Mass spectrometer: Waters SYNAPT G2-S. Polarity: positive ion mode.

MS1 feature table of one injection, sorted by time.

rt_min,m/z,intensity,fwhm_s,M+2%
0.16,277.100,3.1e2,6,-
0.16,473.128,2.8e2,23,-
0.16,278.098,2.2e2,8,-
0.19,150.110,3.6e2,12,-
0.21,503.102,3.6e2,10,-
0.21,531.527,2.6e2,11,-
0.21,253.047,2.4e2,10,-
0.23,530.515,4.3e2,12,-
0.23,304.054,2.7e2,9,-
0.23,327.200,2.1e2,7,-
0.24,430.434,2.8e2,35,-
0.24,247.032,2.2e2,4,-
0.26,286.306,2.3e2,9,-
0.28,708.114,3.3e2,8,-
0.28,361.065,2.6e2,10,-
0.28,191.052,2.3e2,14,-
0.31,114.891,4.6e2,15,-
0.31,543.561,3.0e2,10,-
0.31,489.312,2.7e2,15,-
0.31,374.373,2.3e2,22,-
0.34,359.117,4.7e2,17,-
0.34,614.473,2.4e2,11,-
0.34,253.224,2.1e2,15,-
0.34,208.093,2.1e2,21,-
0.36,363.304,2.2e2,9,-
0.37,332.945,2.3e2,14,-
0.37,172.093,2.1e2,29,-
0.39,312.360,2.7e2,16,-
0.41,539.152,3.0e2,15,-
0.43,688.201,4.4e2,7,-
0.43,171.148,3.8e2,8,-
0.43,552.630,3.3e2,5,-
0.43,502.487,3.2e2,16,-
0.43,726.219,2.9e2,26,-
0.43,529.511,2.4e2,26,-
0.43,764.201,2.2e2,17,-
0.44,207.029,2.4e2,32,-
0.44,327.376,2.4e2,9,-
0.46,366.402,4.6e2,17,-
0.46,221.081,3.3e2,7,-
